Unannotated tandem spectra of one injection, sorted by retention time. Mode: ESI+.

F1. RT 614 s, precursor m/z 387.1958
**minor (below 5%)** 82.9465,112.0494,126.0260,160.1137,178.1346,240.8482,298.9481,315.6914
**intermediate (5-25%)** 220.9364,253.1484,329.1571,341.2004,353.1890,383.2416,385.1905
**dominant (above 25% of base peak)** 385.2556,385.2916,387.1981

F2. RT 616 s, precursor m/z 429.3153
**minor (below 5%)** 90.9764,191.1016,194.9758,205.1140,219.9685,241.0676,324.3235,338.8249,349.0461,359.0142,360.2631,382.3240,410.0696,427.1878
**intermediate (5-25%)** 165.0877,311.2948
**dominant (above 25% of base peak)** 427.3010,429.3165

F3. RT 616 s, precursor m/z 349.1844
**minor (below 5%)** 190.9710,228.0177,277.1411,347.0852,347.2191
**intermediate (5-25%)** 121.0174,153.0878,181.9489,192.9030,227.1974,285.2347,308.9680,326.7008,344.0962,347.1370,347.1724
**dominant (above 25% of base peak)** 349.1815

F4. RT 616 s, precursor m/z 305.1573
**minor (below 5%)** 91.0530,150.0962,195.9458,212.2386,220.0568,225.1157,245.1522,248.9964,252.9375,286.1691,302.7188,302.8120,303.0193,303.1863,303.3130
**intermediate (5-25%)** 303.1075,303.1395
**dominant (above 25% of base peak)** 305.1588

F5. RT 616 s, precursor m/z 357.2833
**intermediate (5-25%)** 90.9776,95.0858,122.9259,162.9974,182.1238,215.1805,216.9187,229.1799,261.1916,275.1737,314.2220,338.3488,340.3584,352.1301,355.1364,355.1897
**dominant (above 25% of base peak)** 355.2440,355.2809

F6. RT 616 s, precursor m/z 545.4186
**intermediate (5-25%)** 107.9663,184.8864,283.2607,318.9165,353.1549,389.2086,422.0271,481.2127
**dominant (above 25% of base peak)** 165.0904,202.9843,244.1774,381.1923,415.1879,454.9821,479.3260,487.3389,542.5439,543.3759

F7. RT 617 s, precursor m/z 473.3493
**minor (below 5%)** 91.0653,98.9183,138.9026,213.1388,304.0953,385.0036,391.3304,398.0372,413.1978,421.1227,425.1429,435.2843,453.3332,470.3571,470.4947,471.4785
**dominant (above 25% of base peak)** 471.3282,473.3476

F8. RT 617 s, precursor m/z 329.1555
**minor (below 5%)** 88.0766,229.1036,237.8951,268.2720,271.0135
**intermediate (5-25%)** 90.9775,91.0496,125.0125,158.9644,162.9990,176.9752,215.0288,216.9677,257.8949,327.2151,327.2543
**dominant (above 25% of base peak)** 327.3800,329.1573

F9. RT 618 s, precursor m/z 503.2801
**minor (below 5%)** 177.1137,185.0404,241.1431,458.2561,460.1735,463.1216
**intermediate (5-25%)** 457.2912,500.3519
**dominant (above 25% of base peak)** 501.3749,503.2822

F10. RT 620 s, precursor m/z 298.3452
**minor (below 5%)** 92.9821,170.9567,186.2153,239.1483,294.9465
**intermediate (5-25%)** 213.1322,249.0267,283.1781
**dominant (above 25% of base peak)** 298.3474

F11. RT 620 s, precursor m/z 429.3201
**minor (below 5%)** 124.0836,166.0362,190.9076,207.1023,301.0219,345.8341,365.1024,383.2396,426.9029,427.2385
**intermediate (5-25%)** 80.9487,203.1121,226.9483,284.9788,311.2887,339.3205
**dominant (above 25% of base peak)** 427.3029,429.3173

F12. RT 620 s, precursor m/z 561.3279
**minor (below 5%)** 133.9714,146.0889,220.0453,516.2667,558.3973
**intermediate (5-25%)** 102.9162,165.0913,227.8139,494.3073,516.3288,517.3141,519.2697,529.8942,541.3150,555.3912
**dominant (above 25% of base peak)** 559.3921,559.5202,561.3246

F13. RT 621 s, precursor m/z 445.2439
**minor (below 5%)** 80.9482,82.9460,179.0343,205.1215,224.0092,228.1403,241.1362,279.1624,312.0052,377.0766,390.2123
**intermediate (5-25%)** 353.6851,399.2334,400.2365,443.2382,443.2594
**dominant (above 25% of base peak)** 443.3309,445.2378

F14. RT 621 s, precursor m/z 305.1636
**dominant (above 25% of base peak)** 84.0443,91.0544,113.0588,170.0260,190.9704,192.0440,212.2396,213.2390,286.9871,303.1382

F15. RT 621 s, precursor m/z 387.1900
**minor (below 5%)** 80.9479,302.1682,325.2612,340.2221,344.6900,385.3777
**intermediate (5-25%)** 82.9458,153.1288,186.8908,251.0432,255.1165,325.2043,341.1988,371.2318,385.1472
**dominant (above 25% of base peak)** 385.2527,385.2931,387.1957

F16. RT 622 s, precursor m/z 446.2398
**intermediate (5-25%)** 90.9806,272.1904,277.0222,305.2086,311.2938,339.1419,345.2205,354.1880,375.3145,381.0584,381.2717,400.2523,403.2179,404.0319
**dominant (above 25% of base peak)** 399.2365,443.3354,444.3036,444.3431

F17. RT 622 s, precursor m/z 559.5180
**intermediate (5-25%)** 89.0570,90.0627,133.0864,148.9257,165.0897,169.2034,188.1061,385.2448,445.2133,457.2708,521.4144,539.4306,546.5260,556.3936,556.4424,557.3505,557.4370
**dominant (above 25% of base peak)** 559.5243

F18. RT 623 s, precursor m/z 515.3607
**dominant (above 25% of base peak)** 89.0625,90.0610,106.9500,107.9660,136.9348,179.0929,255.0534,255.2291,258.2727,279.9010,397.8378,470.3091,512.3270,512.3948,512.4683,512.4883,513.3268,513.3575

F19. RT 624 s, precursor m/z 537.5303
**minor (below 5%)** 256.2619,268.2599,284.2784,300.3060,479.3206,527.2919,535.3383
**intermediate (5-25%)** 89.0584,191.0185,281.2954,283.2729,311.2873,459.3161,475.3008,534.8292
**dominant (above 25% of base peak)** 282.2781,299.3042,537.5381

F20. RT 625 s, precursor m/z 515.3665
**dominant (above 25% of base peak)** 89.0585,113.0713,158.9619,191.1401,205.1053,248.0371,254.1280,262.0075,262.1349,331.1089,347.9981,353.0851,361.7871,374.2183,381.0555,411.2766,513.3033,513.5159

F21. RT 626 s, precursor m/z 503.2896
**minor (below 5%)** 149.0572,165.9227,239.1659,367.2060,368.8778,437.1914,455.2216,500.3340
**intermediate (5-25%)** 209.1769,355.3650,399.2434,445.2420,457.2796,458.1952,492.3347,501.2570
**dominant (above 25% of base peak)** 501.3781,503.2828

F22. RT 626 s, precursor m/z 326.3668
**intermediate (5-25%)** 201.9639
**dominant (above 25% of base peak)** 80.9481,87.0444,90.9774,113.0930,156.9430,158.9622,186.2227,186.9379,212.8811,228.8925,254.2377,260.9490,278.8568,281.8969,286.9851,324.3248

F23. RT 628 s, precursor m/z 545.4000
**minor (below 5%)** 140.0663,165.0873,224.9408,311.1350,327.8154,410.8586,461.1885,496.5656,496.9869,532.5611
**intermediate (5-25%)** 101.0740,111.1226,226.9542,418.9507,479.3282,543.3900,543.4356
**dominant (above 25% of base peak)** 545.4056

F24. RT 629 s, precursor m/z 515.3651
**minor (below 5%)** 203.1829,381.0103,433.0426,459.2799,467.0131
**intermediate (5-25%)** 256.2657,291.7264,399.9173,465.3872,495.3896,511.7416,512.3325,512.4172,512.5082,513.3738,513.4177,513.5009
**dominant (above 25% of base peak)** 515.3607

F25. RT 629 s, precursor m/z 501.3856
**dominant (above 25% of base peak)** 87.0376,99.1169,101.0685,102.1308,141.1674,168.0723,175.0356,288.8468,365.1055,424.4544,437.2347,457.3084,458.2766,481.3806,498.2491,498.8226,499.3588,499.5183

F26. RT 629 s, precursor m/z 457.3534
**minor (below 5%)** 90.9799,123.1281,145.0313,184.1360,247.1562,282.8350,283.2598,300.0642,305.1567,318.2731,335.1921,338.6995,414.9841,455.1979,455.4332
**intermediate (5-25%)** 399.2068,455.3307
**dominant (above 25% of base peak)** 457.3521

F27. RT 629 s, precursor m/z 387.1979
**minor (below 5%)** 319.1181,383.3915
**intermediate (5-25%)** 87.0442,90.9777,185.0975,186.8969,192.0269,222.9743,283.1515,325.3278,341.1939,368.8475,383.8604,385.0301,385.1876,385.2152
**dominant (above 25% of base peak)** 385.2957,387.1998

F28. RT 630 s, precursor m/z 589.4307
**minor (below 5%)** 184.9752,217.1077,418.9578,485.0234,586.7307
**intermediate (5-25%)** 133.9839,182.1341,219.1711,310.3088,357.1380,399.8682,521.1697,586.3571,586.4761,587.4285,587.4787
**dominant (above 25% of base peak)** 587.5480,589.4265

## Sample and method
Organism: Homo sapiens
Instrument: maXis impact HD
Material: stool (fecal swab)
Method: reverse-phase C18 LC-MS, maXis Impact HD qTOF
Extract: 90% ethanol-water
Study: American Gut Phase 1 - Metabolomics
Tags: human, stool, fecal, metabolome
